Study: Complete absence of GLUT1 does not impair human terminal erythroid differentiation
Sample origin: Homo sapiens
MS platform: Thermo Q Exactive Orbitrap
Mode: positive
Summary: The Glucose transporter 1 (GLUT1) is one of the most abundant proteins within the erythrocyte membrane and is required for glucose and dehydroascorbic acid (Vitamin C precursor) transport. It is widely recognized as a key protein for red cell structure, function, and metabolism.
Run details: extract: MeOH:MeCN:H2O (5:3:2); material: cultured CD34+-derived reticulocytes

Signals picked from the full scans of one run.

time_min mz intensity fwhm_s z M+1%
1.96 185.1174 3.3e4 2 - -
1.96 149.0597 2.8e4 2 - -
1.96 532.3371 2.4e4 6 - -
1.97 427.2662 2.6e5 2 1 23
1.97 313.3209 1.9e5 2 1 23
1.97 281.0507 1.5e5 2 - -
1.97 405.2841 1.3e5 2 - -
1.97 372.2431 1.1e5 2 - -
1.97 270.3152 1.0e5 1 - -
1.97 322.0769 1.0e5 2 - -
1.97 341.1751 9.9e4 2 - -
1.97 299.0612 7.9e4 2 - -
1.97 346.3100 7.8e4 3 - -
1.97 387.2736 7.4e4 2 - -
1.97 330.2998 6.2e4 2 - -
1.97 396.3104 5.7e4 2 - -
1.97 290.2838 3.2e4 2 - -
1.97 367.3359 1.9e4 9 - -
1.98 282.2788 2.8e5 2 1 19
1.98 338.2601 7.7e4 2 1 24
1.98 344.3157 7.3e4 2 - -
1.98 344.2886 3.2e4 9 - -
1.98 211.1327 3.0e5 2 1 11
1.98 316.3206 2.6e5 2 1 18
1.98 374.3262 7.2e4 1 - -
1.98 422.3258 5.9e4 2 - -
1.98 151.1481 5.5e4 3 - -
1.98 233.1146 4.4e4 2 - -
1.98 240.2682 3.3e4 1 - -
1.98 103.0758 2.8e4 2 - -
1.99 212.2371 1.5e5 1 - -
1.99 272.2578 1.4e5 1 - -
1.99 675.5427 1.3e5 11 - -
1.99 269.1279 1.0e5 2 1 14
1.99 426.3209 9.4e4 1 - -
1.99 256.2633 9.2e4 2 - -
1.99 836.5995 6.5e4 6 1 56
1.99 134.0971 5.9e4 1 - -
1.99 284.2948 4.9e4 2 - -
1.99 352.2614 4.3e4 1 - -
1.99 669.1789 3.4e4 3 - -
1.99 689.5580 3.3e4 10 - -
1.99 707.5403 3.2e4 11 - -
1.99 763.5939 3.1e4 11 - -
1.99 730.5367 2.6e4 4 - -
1.99 732.6061 2.2e4 8 - -
1.99 162.0548 2.1e4 1 - -
1.99 817.5787 1.9e4 3 - -
2.00 69.0707 1.8e5 2 - -
2.00 366.2637 1.5e5 1 1 24
2.00 373.2732 1.3e5 1 1 31
2.00 729.5895 9.5e4 10 1 40
2.00 355.2622 9.3e4 1 - -
2.00 273.2533 8.9e4 2 - -
2.00 194.0811 8.6e4 2 - -
2.00 266.1515 8.2e4 2 - -
2.00 272.2946 7.3e4 3 - -
2.00 191.1276 7.2e4 2 - -
2.00 614.1806 6.6e4 3 - -
2.00 366.2767 4.7e4 1 - -
2.00 229.1798 3.9e4 3 - -
2.00 261.1097 3.8e4 2 - -
2.00 82.0658 3.7e4 2 - -
2.00 684.1627 3.3e4 3 - -
2.00 165.1637 3.0e4 2 - -
2.00 163.0752 2.9e4 2 - -
2.00 397.3238 2.8e4 8 - -
2.00 269.2108 2.6e4 4 - -
2.00 263.1638 2.0e4 4 - -
2.00 213.1095 2.5e5 2 1 7
2.00 448.3415 2.2e5 2 1 28
2.00 262.2526 1.2e5 3 1 22
2.00 400.2220 1.2e5 3 1 20
2.00 374.3624 1.0e5 2 - -
2.00 360.2291 5.0e4 3 - -
2.00 380.2455 4.3e4 2 - -
2.00 73.0292 3.4e4 2 - -
2.00 178.0861 3.3e4 2 - -
2.00 812.6693 3.3e4 10 - -
2.00 97.1017 1.9e4 5 - -
2.00 90.0920 1.6e4 8 - -
2.01 191.1640 2.9e5 2 - -
2.01 386.3259 2.8e5 2 1 25
2.01 327.3366 2.7e5 2 1 24
2.01 249.1847 2.5e5 2 - -
2.01 175.1117 2.1e5 2 - -
2.01 137.0597 1.9e5 2 - -
2.01 115.1121 9.2e4 2 - -
2.01 366.2400 7.4e4 2 - -
2.01 193.1223 7.2e4 2 - -
2.01 208.0316 5.3e4 2 - -
2.01 347.3051 4.6e4 2 - -
2.01 279.2794 3.4e4 2 - -
2.01 369.3474 3.1e4 2 - -
2.01 302.2691 2.6e4 3 - -
2.01 314.3049 2.5e4 3 - -
2.01 802.5953 2.3e4 14 - -
2.01 393.3107 2.1e4 2 - -
2.02 264.0899 2.2e5 2 - -
2.02 348.3257 2.0e5 3 1 23
2.02 225.0427 1.3e5 2 - -
2.02 318.3151 1.2e5 2 - -
2.02 572.4304 1.0e5 2 - -
2.02 351.3366 9.0e4 2 - -
2.02 263.0558 8.5e4 2 - -
2.02 396.2872 7.5e4 2 - -
2.02 380.2918 4.8e4 2 - -
2.02 731.6050 4.6e4 10 - -
2.02 269.1744 4.2e4 3 - -
2.02 785.6491 3.7e4 10 - -
2.02 339.3365 3.7e4 3 - -
2.02 100.0398 3.6e4 12 - -
2.02 381.3108 3.5e4 2 - -
2.02 706.5836 3.3e4 10 - -
2.02 177.0909 3.1e4 2 - -
2.02 678.4689 2.8e4 4 - -
2.02 270.2787 2.7e4 2 - -
2.02 272.1852 2.2e4 2 - -
2.02 736.5746 2.2e4 7 - -
2.02 291.1566 1.8e4 7 - -
2.02 114.0916 1.4e4 6 - -
2.02 293.1742 2.8e5 2 1 22
2.02 286.3100 2.8e5 3 1 17
2.02 346.3311 2.4e5 2 - -
2.02 279.0930 2.0e5 2 1 19
2.02 107.0494 1.7e5 1 - -
2.02 109.0652 1.5e5 2 - -
2.02 275.1638 6.7e4 3 - -
2.02 339.1538 5.7e4 1 - -
2.02 253.1795 5.3e4 2 - -
2.02 177.1636 4.7e4 1 - -
2.02 165.0546 3.8e4 2 - -
2.02 371.3627 3.7e4 1 - -
2.02 283.1899 3.4e4 4 - -
2.02 717.5887 2.2e4 9 - -
2.02 239.2003 1.7e4 3 - -
2.03 412.3415 3.0e5 1 1 26
2.03 450.3572 2.3e5 1 1 26
2.03 203.1065 2.2e5 1 - -
2.03 313.2368 2.1e5 1 - -
2.03 729.4172 9.4e4 1 - -
2.03 125.0000 8.7e4 13 - -
2.03 221.1170 6.2e4 3 - -
2.03 811.6637 5.8e4 13 - -
2.03 366.2916 4.2e4 2 - -
2.03 388.3421 3.0e4 3 - -
2.03 636.4227 2.9e4 3 - -
2.03 185.1535 2.5e4 3 - -
2.03 351.2137 2.1e4 2 - -
2.03 395.2423 1.7e5 2 1 22
2.03 815.4901 1.7e5 1 - -
2.03 734.5681 1.6e5 13 - -
2.03 149.0596 1.4e5 1 - -
2.03 762.5906 1.4e5 13 - -
2.03 219.1749 1.4e5 1 - -
2.03 706.5371 8.6e4 9 - -
2.03 380.3305 8.5e4 1 - -
2.03 702.5644 7.7e4 7 - -
2.03 205.1221 5.8e4 1 - -
2.03 159.0803 5.5e4 1 - -
2.03 119.0705 5.5e4 1 - -
2.03 289.1430 5.4e4 1 - -
2.03 246.6056 5.1e4 1 - -
2.03 787.6637 4.8e4 4 1 39
2.03 423.2347 4.6e4 1 - -
2.03 108.0529 3.7e4 1 - -
2.03 746.5674 3.6e4 12 - -
2.03 96.0687 3.0e4 6 - -
2.03 356.3515 3.0e4 1 - -
2.03 75.0561 2.4e4 11 - -
2.03 751.5438 2.4e4 13 - -
2.03 757.6203 2.1e4 8 - -
2.03 800.5795 2.0e4 7 - -
2.04 91.0555 1.8e5 2 - -
2.04 813.6829 1.6e5 12 1 55
2.04 476.3728 1.1e5 2 - -
2.04 417.2241 6.8e4 2 - -
2.04 309.1692 6.6e4 2 - -
2.04 366.3363 6.0e4 2 - -
2.04 240.2683 5.6e4 1 - -
2.04 240.1955 4.2e4 4 - -
2.04 606.4138 3.8e4 1 - -
2.04 622.4091 3.3e4 1 - -
2.04 283.2627 2.8e4 8 - -
2.04 135.0791 2.7e4 12 - -
2.04 774.6343 1.8e4 8 - -
2.05 380.2553 1.8e5 3 1 26
2.05 98.0718 1.2e5 4 - -
2.05 314.3411 8.7e4 2 - -
2.05 247.1301 6.5e4 2 - -
2.05 295.3102 4.6e4 2 - -
2.05 317.1718 4.6e4 3 - -
2.05 223.1691 3.0e4 5 - -
2.05 342.2776 3.0e4 8 - -
2.05 772.5822 2.6e4 13 - -
2.05 84.0451 2.1e4 5 - -
2.05 112.0509 1.7e4 4 - -
2.05 771.5707 1.6e4 28 - -
2.05 784.5828 2.9e5 13 1 47
2.05 198.1850 2.3e5 2 - -
